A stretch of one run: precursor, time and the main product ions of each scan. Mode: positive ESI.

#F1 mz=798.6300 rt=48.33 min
m/z: 184.0085 185.0021 186.0051 657.5731 664.4782 739.5330 755.5299
intensity: 100 19 5 7 9 3 18

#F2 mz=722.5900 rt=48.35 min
m/z: 184.0724 185.0760 186.0768
intensity: 100 24 11

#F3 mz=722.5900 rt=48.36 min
m/z: 184.0211 185.0116 186.0176 364.2590 663.4880
intensity: 100 32 13 7 23

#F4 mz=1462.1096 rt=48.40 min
m/z: 690.6520 691.5416 692.6234 716.6389 718.7278 720.8707 730.6421 732.6908 742.5765 744.6323 745.5383 746.6718 756.8003 758.6396 759.5554 770.5634 829.7950 883.7191 885.7739 901.7178 927.8959 1443.8654
intensity: 4 5 5 41 100 6 6 20 18 100 4 62 5 16 5 4 6 4 4 12 8 4

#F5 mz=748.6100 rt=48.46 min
m/z: 184.0345 185.0512 186.0173 364.2669 385.2820
intensity: 100 28 10 19 6

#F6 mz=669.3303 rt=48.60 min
m/z: 95.0851 109.1007 123.1164 340.0032 445.2478 501.3104 557.3726 613.4358
intensity: 5 3 3 7 3 29 100 18

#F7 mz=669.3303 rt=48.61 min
m/z: 295.2862 340.0207 557.4272 613.4897 652.2455
intensity: 26 8 11 100 31

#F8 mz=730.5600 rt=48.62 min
m/z: 184.0724 339.2877 340.2910 341.2936 390.2744 391.2775 392.2811
intensity: 100 24 36 22 4 7 5

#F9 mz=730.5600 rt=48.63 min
m/z: 184.0306 339.2871 340.2899 341.3022 390.2914 391.2906 392.2822 589.5751 712.5868
intensity: 17 13 21 14 59 100 64 32 29

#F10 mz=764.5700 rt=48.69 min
m/z: 93.0695 102.1273 184.0725 185.0762 186.0767 187.0809 280.2983
intensity: 4 38 100 29 20 6 5

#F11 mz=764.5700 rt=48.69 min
m/z: 184.0296 185.0413 186.0136 359.3476 378.2936 387.2865 392.3191 404.3247 406.3126 579.5546 623.5554 705.6570 746.6140
intensity: 43 12 11 7 100 38 6 7 39 11 62 3 26

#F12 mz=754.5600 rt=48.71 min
m/z: 361.2830 362.2744 363.2720 392.3116 393.3009 394.3000 613.5707 695.5007 736.5988
intensity: 14 27 18 65 100 58 21 3 31

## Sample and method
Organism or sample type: Homo sapiens
MS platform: LTQ Orbitrap Velos
Study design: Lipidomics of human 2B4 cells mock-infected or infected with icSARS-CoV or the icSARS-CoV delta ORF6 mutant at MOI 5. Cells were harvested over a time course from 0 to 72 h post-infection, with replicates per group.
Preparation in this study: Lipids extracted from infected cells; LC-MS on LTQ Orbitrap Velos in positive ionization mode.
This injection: material: cells; time: 36 h post-infection; treatment: icSARS-CoV infection; strain: 2B4; dose: MOI 5; method: lipidomics, positive ionization, LTQ Orbitrap Velos
Data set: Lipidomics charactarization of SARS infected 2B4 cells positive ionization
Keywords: proteomics
Repository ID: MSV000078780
